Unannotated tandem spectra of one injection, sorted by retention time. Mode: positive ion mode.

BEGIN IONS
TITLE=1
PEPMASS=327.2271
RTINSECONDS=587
97.9891 9
131.0481 9
153.9140 9
170.1010 12
184.9581 7
185.1314 9
187.1570 10
197.0256 6
202.9046 7
207.9448 11
210.1836 9
221.9160 7
224.9713 12
227.8851 6
228.9710 12
235.9346 6
237.9565 8
258.0168 6
261.1013 7
261.9091 12
265.9052 9
267.1106 7
267.1692 8
267.2733 11
274.9114 8
281.9582 8
284.0943 9
287.1956 10
287.9313 8
300.1516 8
303.2940 8
309.7890 6
311.9505 9
325.1566 8
325.2084 7
327.2293 100
END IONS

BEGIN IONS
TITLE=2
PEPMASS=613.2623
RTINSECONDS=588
133.0836 26
222.9579 20
313.2173 17
326.2197 15
327.2414 23
335.2134 17
339.8203 17
341.2306 20
394.0872 19
398.8505 22
428.4591 26
462.0364 36
477.1391 14
491.8224 21
493.0944 21
495.8559 16
498.1427 32
502.0262 22
512.1546 17
512.8936 18
515.2039 24
530.8653 19
532.3566 15
549.9117 16
550.8828 15
552.9073 19
555.1612 16
557.1579 100
558.0200 15
559.2053 17
565.1557 16
567.1209 16
593.9144 14
595.2480 21
608.9960 15
613.2587 17
END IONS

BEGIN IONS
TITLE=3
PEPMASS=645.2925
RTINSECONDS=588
160.0856 100
251.9659 61
341.2086 69
343.2298 77
345.9304 66
365.1422 80
367.1529 62
372.8031 73
385.7833 68
414.7779 80
423.8412 76
430.2126 79
432.3651 59
446.2175 62
458.2113 61
462.2366 62
463.2436 61
473.7976 62
505.1928 72
507.2078 61
529.8616 62
529.9807 77
537.2260 70
541.1819 69
551.1725 68
577.2371 63
577.7536 73
591.8210 75
594.6907 94
595.2247 89
613.2568 93
614.2725 83
624.0479 85
627.2787 63
628.2804 61
631.1777 70
END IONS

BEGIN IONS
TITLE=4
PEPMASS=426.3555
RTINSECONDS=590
111.0767 10
118.9146 15
180.9526 14
184.0661 11
195.1167 11
210.1116 14
218.8876 11
264.2689 12
265.2599 14
275.0038 12
282.9115 12
287.7828 8
288.9183 11
290.1205 6
290.9788 8
294.9746 14
295.0088 11
297.9353 8
300.9659 12
311.2234 15
318.9245 12
319.1942 11
320.2022 11
343.2115 6
355.2163 10
359.0074 9
361.9585 7
367.2941 5
373.2299 12
381.2973 9
384.2097 11
385.2598 14
401.0516 13
405.2434 7
417.8316 14
426.3582 100
END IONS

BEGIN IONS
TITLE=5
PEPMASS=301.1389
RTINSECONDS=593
105.0689 11
122.0625 7
136.0735 8
144.9115 11
182.1754 7
214.9159 9
215.0181 9
215.0881 10
216.9836 10
219.0966 8
219.2734 11
221.9456 6
224.9414 8
230.1138 11
231.1323 6
241.1662 7
245.0949 6
254.2520 8
254.9347 7
255.1731 7
256.0354 12
258.2406 6
258.2751 5
259.2624 8
260.8991 7
262.9376 10
267.1301 10
269.1212 10
281.1901 6
283.1692 9
283.2010 6
285.1755 7
290.1306 11
299.1422 13
299.1903 10
301.1397 100
END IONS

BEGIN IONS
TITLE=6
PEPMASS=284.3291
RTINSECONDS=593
101.9468 9
139.0754 6
171.1096 11
180.0889 7
187.1706 11
188.8571 9
195.0833 6
209.9442 9
218.9641 8
219.9429 10
228.9499 12
243.1328 8
243.2042 10
253.1488 6
256.9150 11
258.8806 8
258.9454 8
259.0087 7
259.9801 11
261.1431 7
262.9311 8
266.7302 5
267.2082 7
275.1439 8
276.8882 5
282.0083 10
282.1387 7
282.2791 7
284.3291 100
END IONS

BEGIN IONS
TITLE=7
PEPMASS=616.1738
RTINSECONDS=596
107.9609 8
210.1750 7
293.1691 7
309.2043 8
312.8123 7
313.2173 9
328.2358 10
337.1620 6
341.2049 8
369.8220 10
375.9338 9
388.2813 9
397.1587 7
456.0030 9
479.5505 12
482.9123 7
484.8955 7
498.1416 9
508.1898 8
537.2491 7
539.2206 8
541.2282 8
541.5709 8
543.1403 8
546.3286 7
555.1725 10
557.1655 90
557.4137 8
558.1622 18
559.1691 19
583.2391 9
585.0911 7
614.0943 7
614.1784 18
614.3069 8
616.1719 100
END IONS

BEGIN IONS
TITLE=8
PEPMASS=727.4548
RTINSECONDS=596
135.0054 17
184.0733 12
196.1076 13
211.1484 14
226.9517 13
262.9150 9
314.9950 10
316.9407 10
333.1070 9
340.9035 8
362.8563 8
375.8797 11
417.9373 9
444.2186 8
457.1043 11
463.8692 8
471.1328 12
488.2759 12
488.8214 9
494.0804 16
505.2465 8
514.2917 12
532.8435 10
539.9557 14
549.4218 8
559.4736 11
590.8483 10
607.9406 12
614.9286 9
624.2319 9
644.0477 9
645.7913 9
665.9386 10
724.9940 15
725.8921 15
727.4592 100
END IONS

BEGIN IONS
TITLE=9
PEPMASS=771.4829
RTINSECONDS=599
129.0011 8
260.9277 11
287.1518 8
288.9386 11
315.1328 8
318.1501 8
368.3360 9
393.0016 9
422.9240 10
468.9151 9
497.0888 9
507.2795 9
507.8086 8
515.9857 8
530.9754 10
539.9188 10
583.9123 8
587.9059 11
600.8705 11
622.0311 8
626.6011 9
644.8555 9
665.1531 8
668.7715 7
689.6581 7
698.8032 8
700.8882 9
703.8630 10
714.8085 7
720.9839 11
729.7902 11
746.9221 8
768.5806 10
768.7820 7
769.5382 7
771.4884 100
END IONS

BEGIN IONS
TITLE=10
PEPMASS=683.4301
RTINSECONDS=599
109.1033 9
200.2035 10
244.1207 9
271.1559 11
294.9165 13
301.1109 11
313.2032 9
341.2159 12
342.2093 10
344.8208 7
347.2198 9
347.3125 8
355.0850 10
364.2718 12
375.7640 9
420.2352 13
430.1664 8
463.2650 9
517.8499 11
554.8230 9
572.8464 10
595.9485 7
597.3242 9
612.2173 8
618.8980 9
623.0242 10
635.2242 8
641.1065 8
643.9937 8
644.0319 18
650.1177 10
651.1889 14
657.1649 10
680.3707 9
681.3522 9
683.4318 100
END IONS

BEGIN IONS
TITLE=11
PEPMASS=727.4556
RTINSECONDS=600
159.1252 8
184.0715 5
215.8097 4
221.0837 6
287.1349 6
331.8550 4
375.1971 5
390.8936 7
405.8405 5
408.9014 5
420.7862 6
431.1287 4
442.3122 5
444.9405 6
493.7134 6
525.7207 7
528.9550 6
553.2163 5
573.7852 5
574.8536 5
589.5528 6
601.8759 6
607.8130 8
635.7962 9
638.7001 5
639.8624 5
644.0376 5
647.2900 5
647.8261 7
654.9576 5
666.4523 7
667.0073 5
670.8937 6
725.1149 6
725.5356 6
727.4556 100
END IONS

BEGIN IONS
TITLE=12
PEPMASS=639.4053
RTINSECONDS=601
210.9056 7
218.0727 5
262.9925 6
283.2664 8
301.2180 8
327.2307 8
328.2214 8
337.1548 8
345.3458 6
366.1431 5
382.9935 5
389.3527 6
395.1706 7
402.1045 6
467.9807 7
492.1315 7
531.4112 6
532.8390 7
543.1422 6
548.0139 8
551.3969 5
552.7857 7
553.2952 6
561.9006 5
567.2916 6
572.9465 7
588.5382 7
592.8383 6
593.8515 5
595.4093 5
600.1439 5
606.9939 5
618.7792 5
623.2578 6
637.3829 6
639.4079 100
END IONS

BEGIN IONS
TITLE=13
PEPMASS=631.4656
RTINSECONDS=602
314.9209 3
327.2290 100
328.2324 18
484.1291 3
531.7922 3
571.1902 4
631.4711 23
END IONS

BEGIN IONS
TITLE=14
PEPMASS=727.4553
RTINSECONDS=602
165.0669 7
199.0927 10
200.1050 6
202.8253 6
230.8844 5
243.1236 8
249.0931 6
271.2445 7
285.1487 7
304.9044 6
321.8991 7
321.9598 6
327.2289 6
330.8951 6
331.1630 6
359.1998 7
390.8268 8
393.8816 6
399.8489 6
402.9111 5
412.3496 7
419.1861 7
419.2934 6
490.1292 8
541.8304 7
583.2394 8
587.5345 7
616.1682 5
633.9058 5
644.9068 8
685.8534 5
705.8922 6
714.2767 5
724.4989 6
725.9460 5
727.4580 100
END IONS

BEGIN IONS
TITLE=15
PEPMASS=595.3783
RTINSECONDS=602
119.0057 9
152.0384 7
185.0800 8
200.1075 7
208.1057 7
216.0905 9
292.9853 7
302.8160 7
328.2287 8
347.1642 7
347.1939 7
347.9063 7
348.1614 8
366.4517 9
382.1917 7
400.1674 6
422.9260 8
432.0921 7
434.1133 7
439.9047 7
445.7638 8
461.8954 8
469.2471 11
470.5543 10
475.3716 6
479.0976 12
491.9021 7
507.2079 6
507.9119 7
512.8757 9
514.9782 8
567.2491 7
570.2297 7
581.2368 6
584.2635 9
595.3838 100
END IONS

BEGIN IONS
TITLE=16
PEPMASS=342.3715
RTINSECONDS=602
101.9467 8
134.9985 11
163.0887 9
174.1823 13
194.1145 10
213.2388 8
228.1557 11
229.0310 11
230.2467 7
231.2565 13
249.0712 6
250.9313 9
262.8957 12
264.2657 17
264.3013 12
265.2664 8
274.9115 10
280.9833 10
282.2658 11
283.0421 13
293.1317 14
294.2778 8
295.2208 10
298.9461 11
304.1890 12
309.0434 14
309.2184 8
314.2008 7
317.1676 10
324.2888 11
325.2895 10
327.2318 10
336.2237 9
342.3725 100
END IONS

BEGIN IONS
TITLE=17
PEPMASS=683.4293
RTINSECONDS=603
215.0882 6
243.1174 4
244.1331 4
258.9191 5
259.1147 7
312.8898 5
326.2198 6
327.2309 18
337.8019 4
341.2086 4
349.1695 4
357.9635 5
377.8231 4
379.1562 4
380.3535 4
381.3555 5
437.2954 6
504.9290 4
522.2296 7
531.1268 4
531.8976 4
545.1617 6
552.7623 4
582.3984 4
586.6808 5
597.3437 4
610.2147 4
624.4706 4
644.0174 4
656.1908 4
657.1598 5
659.1664 5
661.3807 4
667.0896 6
668.2364 5
683.4323 100
END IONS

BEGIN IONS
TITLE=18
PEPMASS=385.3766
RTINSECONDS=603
107.9609 6
113.1312 6
165.9656 7
169.0462 6
171.0576 7
196.0631 5
198.1755 5
204.9082 8
210.9085 4
231.8561 5
267.2767 6
278.8489 7
281.9917 9
285.8784 5
292.9068 4
296.1995 6
303.8801 4
305.8991 5
318.9315 5
324.3265 100
325.3273 23
326.3276 9
327.2306 37
328.2305 8
333.0162 8
334.9730 12
339.2259 5
343.2151 8
343.2483 6
344.0674 7
345.2423 9
352.3078 6
364.1921 8
365.9869 5
369.2151 4
385.3772 42
END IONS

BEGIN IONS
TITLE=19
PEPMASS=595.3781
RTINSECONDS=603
95.0444 8
198.0774 7
199.0955 7
208.0597 5
216.0963 9
237.1069 10
246.0993 16
283.8697 8
288.9251 8
289.1687 5
327.2345 11
328.2286 5
343.2114 6
346.1896 6
358.8452 5
370.1488 5
385.8968 8
398.8744 8
400.9081 10
404.9069 8
412.3374 10
479.2195 7
479.7991 7
483.8618 8
487.2123 5
490.7947 8
509.2716 8
510.2574 6
511.2678 7
522.4070 8
527.7198 5
537.5075 10
557.3339 5
567.4813 8
581.7406 6
595.3821 100
END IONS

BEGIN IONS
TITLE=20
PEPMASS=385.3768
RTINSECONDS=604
121.1013 4
133.9714 4
146.9335 6
149.1224 6
164.9212 4
169.9817 7
172.1187 7
175.0317 4
220.9565 4
223.0947 6
247.9699 5
268.9059 4
274.7960 8
278.8789 4
279.1847 4
294.9063 6
298.9361 5
300.9211 4
311.2972 5
318.9423 4
324.3255 100
325.2104 6
325.3296 28
326.3313 6
327.2283 25
327.2847 6
328.2280 8
340.8448 4
341.0249 8
346.1786 4
357.2222 6
362.1895 4
363.9415 4
368.3400 4
383.2039 4
385.3788 47
END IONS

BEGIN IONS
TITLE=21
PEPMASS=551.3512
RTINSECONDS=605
111.0452 6
157.0758 8
171.0615 17
183.1007 6
200.1022 9
201.0690 6
218.0727 4
259.1114 7
287.1407 10
287.8774 4
307.2586 6
324.8410 5
327.2199 11
350.8898 5
382.9040 7
388.1207 7
402.9870 6
409.8680 6
435.8608 6
439.2370 10
439.9047 6
440.4976 7
456.8237 7
465.2659 8
466.2642 5
490.0015 8
501.6920 9
503.0169 8
511.7585 7
513.4077 9
516.9447 7
521.2024 7
534.0802 5
543.8661 6
549.2214 7
551.3555 100
END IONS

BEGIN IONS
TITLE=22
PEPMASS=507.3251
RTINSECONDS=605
172.0691 15
189.1363 14
214.1115 9
234.8477 8
281.8581 11
311.3885 10
314.1515 8
322.9963 6
326.9464 13
327.2271 10
331.2173 7
333.8885 13
340.9587 8
351.1471 9
356.8575 10
358.8679 10
363.0840 7
381.1924 12
408.9216 8
415.1794 8
421.2191 9
423.2148 11
423.8250 7
424.8540 7
426.9121 10
429.7043 11
464.9673 7
465.1347 8
466.8231 6
477.2654 10
481.7585 11
485.0184 10
500.8588 8
502.1156 7
505.0856 6
507.3313 100
END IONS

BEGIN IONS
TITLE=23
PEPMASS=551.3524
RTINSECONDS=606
128.0423 8
155.0743 4
156.0896 6
157.0858 7
185.0720 7
186.0860 4
216.1024 6
219.1057 5
246.1026 5
250.0869 6
251.9125 7
269.0302 5
287.1419 5
327.2290 6
334.9843 6
342.8358 5
369.7166 5
370.8195 5
387.1570 5
405.3599 5
425.2095 5
449.8281 6
457.1431 6
465.2486 12
465.3625 6
466.2332 6
468.8681 6
489.0859 5
495.2982 7
504.9607 4
510.2158 4
514.9017 5
533.1105 4
533.2208 7
548.5270 4
551.3552 100
END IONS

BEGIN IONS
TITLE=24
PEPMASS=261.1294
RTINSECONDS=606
150.9484 6
161.1275 10
180.0169 15
192.9932 14
204.8913 13
208.1058 15
216.0907 10
218.9290 6
221.1046 18
241.2005 11
259.0891 13
259.1340 7
259.2763 14
261.1301 100
END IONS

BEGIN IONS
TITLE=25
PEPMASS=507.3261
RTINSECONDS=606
155.0644 11
171.0603 8
188.0704 10
191.1397 10
214.8374 10
232.0867 10
236.9325 8
267.0035 7
297.9492 8
307.0282 10
307.2723 8
310.8937 10
312.8760 7
326.0727 11
362.1860 10
379.3182 12
381.1789 7
382.2114 10
382.9627 11
384.9398 6
386.9025 14
392.3315 10
396.8740 12
398.4893 8
403.0192 10
410.2148 6
422.2289 8
433.2640 6
441.8857 10
444.0010 9
444.1226 8
449.2542 7
449.7804 8
454.1057 11
494.1694 8
507.3288 100
END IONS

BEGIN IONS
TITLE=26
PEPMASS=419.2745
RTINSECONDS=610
155.0717 10
184.0660 10
193.9592 9
202.9297 8
207.1363 8
216.9221 8
232.9270 13
245.8683 9
246.8554 8
248.9354 9
256.9028 7
301.9645 12
318.8178 10
321.8705 10
326.9498 13
336.1360 12
339.2263 8
363.9072 5
371.8270 6
374.9504 6
385.2675 7
396.8577 6
397.9051 9
397.9408 5
399.0016 10
404.1783 10
417.3150 10
419.2755 100
END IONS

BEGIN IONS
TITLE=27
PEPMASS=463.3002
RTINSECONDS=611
128.0445 6
142.0556 6
171.0581 5
187.0754 5
188.0676 3
218.0110 4
218.0786 4
219.0378 4
235.0551 5
246.0556 5
256.8800 5
265.1043 4
269.1148 4
302.8748 7
303.8731 6
314.9421 5
324.9844 3
327.2343 3
332.0763 5
370.1565 4
378.1869 5
384.1746 2
386.1901 3
391.2046 4
395.9306 2
402.1803 3
403.0269 3
403.8504 3
411.9415 3
415.9055 3
421.2272 4
440.3513 6
444.1978 3
455.8968 2
461.2668 3
463.3043 100
END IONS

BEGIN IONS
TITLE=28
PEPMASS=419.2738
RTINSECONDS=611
171.0628 5
180.1396 8
190.7876 11
208.9074 8
214.0562 7
218.9200 4
231.0114 8
233.9701 8
240.8728 7
242.8475 9
254.9475 8
257.0874 7
258.9416 8
270.3111 13
289.1924 8
292.1172 7
293.1411 9
294.1207 5
298.1655 8
299.0699 7
321.2103 6
333.1724 6
338.9038 6
342.9497 12
348.9427 6
353.2423 4
358.8301 6
359.9583 11
363.6909 4
372.0504 5
394.8819 8
395.1667 9
399.0219 8
408.8693 6
416.7989 8
419.2759 100
END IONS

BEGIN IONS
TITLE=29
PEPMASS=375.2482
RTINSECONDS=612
134.0543 11
164.9416 11
195.8903 4
237.9504 9
251.9060 12
258.8775 6
264.8192 6
265.9507 12
287.8335 8
287.8942 7
294.8994 6
294.9233 10
296.0044 7
297.0016 8
306.9512 8
313.0941 11
322.9497 9
328.1565 12
335.2244 8
363.0991 7
373.0376 7
375.2508 100
END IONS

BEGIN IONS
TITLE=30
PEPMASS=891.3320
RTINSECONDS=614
270.3154 75
271.3191 16
540.0034 6
622.0293 100
623.0316 13
624.0374 5
END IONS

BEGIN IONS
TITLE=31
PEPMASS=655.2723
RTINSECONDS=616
135.0054 14
152.0704 15
205.0988 11
297.1045 14
320.8787 14
327.2249 12
353.1338 12
375.3591 17
376.1345 12
381.7676 14
388.1616 13
399.2044 12
402.1777 21
404.1904 13
410.9363 11
412.1538 14
417.1957 19
418.1971 14
425.9376 12
432.1913 12
444.1945 22
493.2271 13
506.2088 12
520.8252 12
547.2361 11
554.7949 11
557.1542 21
558.1658 26
580.1768 13
589.8232 11
592.5960 13
616.1722 53
616.2211 25
617.1793 43
623.2361 12
655.2765 100
END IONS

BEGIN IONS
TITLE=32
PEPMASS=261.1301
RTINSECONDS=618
128.9446 10
133.0974 4
145.0984 11
155.9975 11
166.1040 15
172.0611 14
175.9940 10
180.9338 8
182.9014 10
200.0627 6
203.1485 8
206.7727 7
214.9830 8
215.8915 7
216.9191 12
221.1576 7
222.1947 7
223.1897 8
230.0172 10
238.9953 8
254.0711 10
255.1731 5
258.2758 10
259.0856 7
259.2767 16
261.1300 100
END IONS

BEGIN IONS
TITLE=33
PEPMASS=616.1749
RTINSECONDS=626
205.9609 9
274.9182 9
286.9867 10
296.9297 10
304.8872 10
311.2587 10
326.2127 10
328.2324 10
364.8686 12
385.0490 15
385.1545 8
407.8881 7
417.1771 12
439.5250 7
449.7562 17
460.5364 8
484.3438 13
493.1080 12
498.1522 20
512.1550 8
516.9313 8
528.8454 7
531.8337 7
538.3017 14
555.1750 14
557.0899 9
557.1619 64
558.1707 20
559.1492 10
572.8611 8
595.9051 10
596.3522 8
597.0620 7
602.3988 9
614.1902 24
616.1738 100
END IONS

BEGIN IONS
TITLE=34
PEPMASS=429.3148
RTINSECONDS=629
101.9528 12
148.9917 14
184.0715 12
194.9333 12
239.2355 8
240.8327 7
255.0874 7
261.1111 11
279.1415 9
285.1353 14
292.9887 14
306.3131 8
311.2902 10
311.3148 6
312.0210 6
319.2267 7
320.9358 7
327.2235 12
327.8719 13
347.1383 8
353.9198 14
362.9778 6
383.1689 8
387.1685 14
389.2036 5
390.1937 5
393.9136 5
407.2068 6
408.1654 7
409.2115 12
411.2875 10
418.3237 11
426.9364 8
427.1462 9
427.4794 15
429.3146 100
END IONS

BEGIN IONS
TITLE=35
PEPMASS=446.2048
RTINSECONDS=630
206.0266 18
206.9274 15
211.0850 21
235.1193 15
260.1280 16
272.1336 18
288.1578 23
316.1478 18
326.8709 17
328.1351 21
329.1537 31
335.3813 18
341.1610 18
344.1763 29
345.1685 18
357.1454 17
359.2527 16
360.4268 24
364.9066 17
367.1341 17
383.4223 17
389.1962 16
390.0916 20
391.8270 20
403.1821 15
404.9472 16
411.0454 19
414.1796 18
415.1784 21
416.1677 21
419.2080 15
421.2070 20
427.3067 18
428.3194 17
439.9215 19
446.2068 100
END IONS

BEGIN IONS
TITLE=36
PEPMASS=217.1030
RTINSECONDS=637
90.9035 14
124.9934 11
128.9866 14
131.0004 9
138.9911 12
153.9882 10
154.9677 14
155.0867 6
170.1582 14
215.0824 10
217.1026 100
END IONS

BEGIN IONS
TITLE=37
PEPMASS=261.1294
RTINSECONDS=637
125.8850 6
136.9339 5
158.9897 9
179.9608 7
184.1796 8
200.1416 5
203.1373 8
222.1824 21
224.9714 7
230.0958 7
236.9477 15
238.9432 6
259.0826 8
259.2749 8
261.1316 100
END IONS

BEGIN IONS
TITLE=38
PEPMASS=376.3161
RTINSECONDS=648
95.0561 8
101.1084 4
135.1163 8
159.0800 6
190.9635 4
224.9324 7
238.9615 8
260.8505 7
291.1586 7
291.8042 8
292.0218 6
296.0179 8
301.9610 7
313.2102 7
318.0045 8
319.8633 11
329.9543 6
333.8774 10
333.9211 7
335.3956 9
340.7271 5
351.0537 11
356.8798 5
374.2609 7
376.3190 100
END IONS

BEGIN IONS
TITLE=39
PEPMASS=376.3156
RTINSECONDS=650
127.8846 5
145.0050 4
160.9455 5
160.9859 4
210.2211 6
222.0139 11
237.9688 5
258.8743 6
264.0586 3
294.8918 6
298.9529 4
299.0286 3
330.9637 8
335.9791 4
344.1596 6
346.9655 8
358.0049 7
365.1307 5
374.2186 5
374.2725 4
376.3187 100
END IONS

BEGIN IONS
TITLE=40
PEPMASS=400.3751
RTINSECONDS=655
121.0597 7
141.0682 8
173.0730 8
185.0828 6
202.9784 8
216.9339 9
222.2186 6
243.9498 6
258.1192 7
264.2657 6
270.0102 7
278.9521 6
295.1661 8
302.8472 7
311.2944 100
312.2980 22
313.1998 6
313.3015 10
313.8976 8
323.2217 7
331.9280 7
339.2484 8
339.9269 6
341.9849 10
354.9914 9
356.9966 11
359.9961 7
367.1760 8
369.0115 10
378.2683 8
378.9925 8
379.4149 8
380.9594 7
391.1771 9
397.1752 9
400.3770 60
END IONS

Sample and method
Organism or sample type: Streptococcus sp. C150
Acquired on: maXis
Material: biofilm extract
Dataset: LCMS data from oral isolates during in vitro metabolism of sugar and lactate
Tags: oral bacteria
Accession: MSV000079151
